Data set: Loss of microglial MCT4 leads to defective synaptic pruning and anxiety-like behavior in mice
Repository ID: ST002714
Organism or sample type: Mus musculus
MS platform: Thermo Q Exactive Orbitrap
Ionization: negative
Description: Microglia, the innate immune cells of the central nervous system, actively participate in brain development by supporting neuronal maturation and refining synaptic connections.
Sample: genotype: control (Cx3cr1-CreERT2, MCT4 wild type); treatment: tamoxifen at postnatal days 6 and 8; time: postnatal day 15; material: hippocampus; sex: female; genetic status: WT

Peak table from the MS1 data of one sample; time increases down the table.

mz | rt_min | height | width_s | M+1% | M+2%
324.913 | 0.81 | 4.3e4 | 3 | - | -
640.846 | 0.81 | 4.1e4 | 3 | - | -
572.860 | 0.81 | 3.1e4 | 3 | - | -
504.894 | 0.81 | 2.9e4 | 2 | - | -
380.919 | 0.81 | 2.8e4 | 3 | - | -
340.927 | 0.81 | 2.6e4 | 3 | - | -
548.899 | 0.81 | 2.6e4 | 2 | - | -
378.904 | 0.81 | 2.4e4 | 4 | - | -
534.904 | 0.81 | 2.3e4 | 2 | - | -
626.831 | 0.81 | 2.3e4 | 3 | - | -
312.932 | 0.81 | 2.3e4 | 3 | - | -
323.959 | 0.81 | 2.1e4 | 3 | - | -
198.981 | 0.81 | 2.0e4 | 5 | - | -
670.836 | 0.81 | 1.8e4 | 2 | - | -
708.834 | 0.81 | 1.8e4 | 2 | - | -
452.901 | 0.81 | 1.8e4 | 2 | - | -
490.857 | 0.81 | 1.8e4 | 2 | - | -
534.883 | 0.81 | 1.7e4 | 3 | - | -
436.927 | 0.81 | 1.7e4 | 2 | - | -
438.904 | 0.81 | 1.5e4 | 2 | - | -
558.903 | 0.81 | 1.5e4 | 2 | - | -
598.839 | 0.81 | 1.4e4 | 2 | - | -
478.896 | 0.81 | 1.3e4 | 2 | - | -
314.905 | 0.81 | 1.2e4 | 4 | - | -
280.944 | 0.81 | 9.8e4 | 4 | - | -
137.995 | 0.81 | 8.1e4 | 5 | - | -
212.957 | 0.81 | 7.9e4 | 4 | - | -
296.918 | 0.81 | 6.6e4 | 2 | - | -
141.023 | 0.81 | 5.2e4 | 4 | - | -
460.867 | 0.81 | 4.7e4 | 2 | - | -
474.883 | 0.81 | 4.5e4 | 4 | - | -
392.880 | 0.81 | 4.3e4 | 3 | - | -
394.895 | 0.81 | 4.2e4 | 2 | - | -
334.895 | 0.81 | 4.0e4 | 2 | - | -
364.906 | 0.81 | 3.8e4 | 4 | - | -
198.941 | 0.81 | 3.4e4 | 4 | - | -
85.039 | 0.81 | 3.3e4 | 58 | - | -
446.909 | 0.81 | 3.2e4 | 4 | - | -
558.844 | 0.81 | 2.9e4 | 3 | - | -
296.901 | 0.81 | 2.9e4 | 2 | - | -
430.878 | 0.81 | 2.8e4 | 2 | - | -
266.929 | 0.81 | 2.8e4 | 3 | - | -
462.883 | 0.81 | 2.7e4 | 2 | - | -
226.936 | 0.81 | 2.6e4 | 3 | - | -
528.855 | 0.81 | 2.5e4 | 4 | - | -
256.947 | 0.81 | 2.5e4 | 4 | - | -
432.873 | 0.81 | 2.1e4 | 5 | - | -
364.888 | 0.81 | 2.0e4 | 2 | - | -
500.860 | 0.81 | 2.0e4 | 2 | - | -
380.880 | 0.81 | 2.0e4 | 2 | - | -
422.891 | 0.81 | 1.9e4 | 2 | - | -
314.980 | 0.81 | 1.9e4 | 7 | - | -
378.885 | 0.81 | 1.5e4 | 4 | - | -
410.909 | 0.81 | 1.3e4 | 2 | - | -
282.943 | 0.81 | 1.3e4 | 4 | - | -
280.887 | 0.82 | 9.2e4 | 3 | - | -
348.875 | 0.82 | 5.6e4 | 2 | - | -
378.864 | 0.82 | 5.2e4 | 2 | - | -
320.880 | 0.82 | 4.7e4 | 2 | - | -
304.906 | 0.82 | 4.2e4 | 2 | - | -
332.901 | 0.82 | 3.8e4 | 3 | - | -
252.892 | 0.82 | 3.5e4 | 3 | - | -
446.852 | 0.82 | 3.1e4 | 3 | - | -
123.979 | 0.82 | 2.8e4 | 5 | - | -
282.886 | 0.82 | 2.5e4 | 4 | - | -
364.849 | 0.82 | 2.3e4 | 2 | - | -
146.951 | 0.82 | 2.3e4 | 3 | - | -
386.852 | 0.82 | 2.2e4 | 2 | - | -
266.912 | 0.82 | 2.1e4 | 3 | - | -
282.903 | 0.82 | 2.0e4 | 2 | - | -
402.826 | 0.82 | 2.0e4 | 2 | - | -
388.867 | 0.82 | 2.0e4 | 2 | - | -
418.857 | 0.82 | 1.8e4 | 2 | - | -
350.871 | 0.82 | 1.8e4 | 2 | - | -
296.882 | 0.82 | 1.6e4 | 3 | - | -
288.932 | 0.82 | 1.6e4 | 2 | - | -
139.974 | 0.82 | 1.6e4 | 11 | - | -
180.066 | 0.83 | 1.0e5 | 4 | - | -
250.897 | 0.83 | 9.7e4 | 3 | - | -
236.918 | 0.83 | 9.0e4 | 3 | - | -
196.925 | 0.83 | 6.7e4 | 4 | - | -
304.848 | 0.83 | 6.2e4 | 3 | - | -
234.923 | 0.83 | 5.6e4 | 3 | - | -
238.876 | 0.83 | 5.3e4 | 3 | - | -
266.872 | 0.83 | 5.3e4 | 3 | - | -
288.875 | 0.83 | 4.9e4 | 3 | - | -
318.864 | 0.83 | 4.2e4 | 4 | - | -
306.864 | 0.83 | 3.8e4 | 3 | - | -
168.951 | 0.83 | 2.8e4 | 4 | - | -
290.890 | 0.83 | 2.7e4 | 3 | - | -
320.822 | 0.83 | 2.5e4 | 3 | - | -
282.866 | 0.83 | 2.4e4 | 3 | - | -
102.961 | 0.83 | 2.2e4 | 6 | - | -
372.836 | 0.83 | 2.2e4 | 2 | - | -
334.859 | 0.83 | 2.0e4 | 3 | - | -
280.908 | 0.83 | 1.8e4 | 4 | - | -
190.954 | 0.83 | 1.7e4 | 4 | - | -
388.810 | 0.83 | 1.7e4 | 2 | - | -
334.838 | 0.83 | 1.7e4 | 3 | - | -
152.977 | 0.83 | 1.5e4 | 5 | - | -
